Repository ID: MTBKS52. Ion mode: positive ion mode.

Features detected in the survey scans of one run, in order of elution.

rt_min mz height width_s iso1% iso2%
14.96 600.408 2.5e1 8 - -
14.96 594.584 2.2e1 5 - -
14.96 582.576 1.8e1 4 - -
14.96 495.452 1.4e1 4 - -
14.96 616.600 1.1e1 5 - -
14.96 607.581 1.1e1 3 - -
14.97 568.579 2.3e1 6 - -
14.97 453.785 1.8e1 4 - -
14.97 678.676 1.6e1 4 - -
14.98 270.096 4.9e1 17 - -
14.98 550.539 2.2e1 5 - -
14.98 632.609 2.1e1 3 - -
14.98 101.964 1.2e1 4 - -
14.98 520.480 2.4e1 5 - -
14.98 685.116 1.8e1 5 - -
14.98 506.473 1.8e1 5 - -
14.99 562.534 2.3e1 3 - -
14.99 660.636 2.1e1 10 - -
14.99 574.518 1.8e1 7 - -
14.99 256.913 1.4e1 4 - -
14.99 591.565 1.2e1 5 - -
15.00 448.254 5.2e1 4 - -
15.00 467.271 4.4e1 15 - -
15.00 142.991 3.1e1 6 - -
15.00 690.679 1.3e1 4 - -
15.01 314.278 3.8e1 7 - -
15.01 552.547 2.9e1 6 - -
15.01 580.573 2.8e1 5 - -
15.01 624.643 2.4e1 4 - -
15.01 114.018 2.3e1 5 - -
15.01 523.502 1.2e1 5 - -
15.01 511.514 1.2e1 4 - -
15.02 578.562 2.6e1 5 - -
15.02 468.443 1.7e1 3 - -
15.03 338.177 4.6e1 5 - -
15.03 449.261 3.1e1 18 - -
15.03 286.908 2.0e1 5 - -
15.03 228.193 1.5e1 5 - -
15.03 521.473 1.4e1 5 - -
15.03 270.608 1.3e1 3 - -
15.04 466.268 5.6e1 8 - -
15.04 376.316 4.1e1 5 30 -
15.04 263.241 3.6e1 7 - -
15.04 485.279 3.2e1 3 - -
15.04 508.490 2.6e1 8 - -
15.04 638.657 1.8e1 6 - -
15.04 156.994 1.6e1 3 - -
15.04 563.539 1.4e1 7 - -
15.04 617.588 1.3e1 4 - -
15.04 101.967 1.2e1 4 - -
15.04 606.600 3.0e1 4 - -
15.04 335.162 1.8e1 5 - -
15.04 593.564 1.8e1 4 - -
15.04 484.496 1.7e1 5 - -
15.05 282.279 6.6e1 10 - -
15.05 311.257 6.4e1 4 - -
15.05 494.471 3.2e1 7 - -
15.05 620.617 3.2e1 6 - -
15.05 117.960 2.7e1 8 - -
15.05 100.959 2.6e1 4 - -
15.05 337.326 2.4e1 4 - -
15.05 380.338 1.7e1 6 - -
15.06 144.985 5.1e1 4 - -
15.06 526.537 2.5e1 5 - -
15.06 341.165 2.0e1 3 - -
15.06 137.963 1.3e1 5 - -
15.07 223.991 4.6e1 10 - -
15.07 453.788 3.7e1 4 - -
15.07 508.272 2.9e1 3 - -
15.07 568.569 2.3e1 4 - -
15.07 586.518 1.8e1 5 - -
15.07 616.580 1.8e1 6 - -
15.07 684.620 1.7e1 5 - -
15.07 113.966 1.6e1 16 - -
15.07 702.683 1.4e1 3 - -
15.08 186.980 5.1e1 9 - -
15.08 609.256 3.3e1 2 - -
15.08 592.581 2.8e1 4 - -
15.08 590.560 2.4e1 3 - -
15.08 554.568 2.1e1 5 - -
15.09 182.960 5.7e1 4 - -
15.09 145.959 4.9e1 6 - -
15.09 506.248 4.1e1 4 - -
15.09 536.518 3.0e1 4 - -
15.09 483.263 2.4e1 5 - -
15.09 624.624 2.4e1 5 - -
15.09 548.513 2.1e1 3 - -
15.09 989.557 1.8e1 5 - -
15.09 103.959 1.7e1 16 - -
15.09 286.900 1.6e1 4 - -
15.09 422.373 1.4e1 3 - -
15.09 144.982 4.7e1 15 - -
15.09 522.500 3.6e1 6 - -
15.09 113.970 1.5e1 7 - -
15.09 674.643 1.1e1 5 - -
15.10 101.509 4.2e1 19 - -
15.10 453.778 3.4e1 10 - -
15.10 338.347 3.0e1 4 - -
15.10 146.981 2.7e1 2 - -
15.10 537.521 2.4e1 5 - -
15.10 156.987 1.6e1 4 - -
15.10 241.889 1.4e1 5 - -
15.10 102.509 1.3e1 7 - -
15.11 564.542 2.9e1 8 - -
15.11 594.586 2.8e1 7 - -
15.11 563.523 1.6e1 4 - -
15.12 448.259 4.9e1 10 - -
15.12 622.269 2.9e1 3 - -
15.12 110.019 2.6e1 17 - -
15.12 100.957 2.0e1 6 - -
15.12 610.280 1.7e1 4 - -
15.12 687.119 1.7e1 6 - -
15.12 457.349 1.5e1 6 - -
15.12 976.570 1.2e1 5 - -
15.13 562.531 4.4e1 7 - -
15.13 256.918 2.3e1 4 - -
15.13 480.455 1.9e1 5 - -
15.13 567.542 1.3e1 3 - -
15.13 270.595 1.2e1 3 - -
15.14 186.984 4.7e1 6 - -
15.14 101.010 3.7e1 39 - -
15.14 117.964 2.9e1 9 - -
15.14 554.554 2.7e1 4 - -
15.15 311.258 5.4e1 4 - -
15.15 508.276 3.8e1 5 - -
15.15 524.511 3.5e1 5 - -
15.15 641.129 2.5e1 7 - -
15.15 578.188 2.0e1 5 - -
15.15 125.974 1.6e1 5 - -
15.15 239.236 1.4e1 7 - -
15.15 271.095 2.0e1 6 - -
15.16 606.590 3.0e1 7 - -
15.16 593.575 1.9e1 4 - -
15.16 290.609 1.3e1 6 - -
15.17 527.534 1.5e1 7 - -
15.18 115.967 6.5e1 22 - -
15.18 552.555 3.2e1 4 - -
15.18 616.571 2.9e1 9 - -
15.18 496.487 2.7e1 5 - -
15.18 480.443 2.3e1 4 - -
15.19 596.610 3.1e1 4 - -
15.19 608.602 3.0e1 6 - -
15.19 100.961 2.5e1 12 - -
15.19 506.477 2.4e1 5 - -
15.19 574.524 2.4e1 6 - -
15.19 579.558 1.8e1 5 - -
15.19 619.588 1.5e1 2 - -
15.19 102.507 1.5e1 5 - -
15.19 492.458 1.4e1 4 - -
15.20 311.262 5.5e1 5 - -
15.20 186.982 5.4e1 9 - -
15.20 508.480 3.3e1 10 - -
15.20 548.513 3.3e1 5 57 -
15.20 113.964 1.6e1 6 - -
15.20 534.507 3.4e1 4 - -
15.20 650.651 2.4e1 14 - -
15.20 607.590 2.3e1 7 - -
15.20 494.465 2.2e1 4 - -
15.20 156.994 2.0e1 9 - -
15.20 101.963 2.0e1 4 - -
15.20 124.964 1.5e1 5 - -
15.21 467.272 3.4e1 4 - -
15.21 622.625 2.9e1 9 - -
15.21 498.492 2.1e1 3 - -
15.21 555.561 1.7e1 4 - -
15.22 245.883 4.9e1 15 19 -
15.22 284.916 3.9e1 4 - -
15.23 617.421 4.5e1 3 - -
15.23 600.420 3.4e1 3 - -
15.23 518.469 2.4e1 8 - -
15.23 492.447 1.9e1 5 - -
15.23 167.985 1.7e1 16 - -
15.23 628.594 1.7e1 5 - -
15.23 466.407 1.7e1 5 - -
15.23 533.481 1.7e1 5 - -
15.23 111.279 1.4e1 14 - -
15.23 580.194 1.4e1 4 - -
15.23 504.457 1.2e1 8 - -
15.24 633.420 3.3e1 4 - -
15.24 610.621 3.2e1 6 - -
15.24 636.641 3.1e1 4 66 -
15.24 646.620 2.9e1 4 - -
15.24 381.208 2.3e1 4 - -
15.24 113.518 1.8e1 15 - -
15.24 561.512 1.7e1 7 - -
15.25 604.570 3.4e1 4 43 -
15.25 630.584 2.2e1 5 - -
15.25 507.470 1.6e1 6 - -
15.25 422.381 1.2e1 5 - -
15.26 634.627 3.2e1 6 - -
15.26 551.527 2.4e1 9 - -
15.26 578.191 1.7e1 8 - -
15.26 538.539 3.6e1 2 51 -
15.26 618.601 3.0e1 5 - -
15.26 554.563 2.6e1 3 - -
15.26 494.810 2.2e1 5 - -
15.26 546.500 2.2e1 3 - -
15.26 537.189 1.9e1 4 - -
15.27 520.482 3.1e1 11 - -
15.27 588.550 2.9e1 6 - -
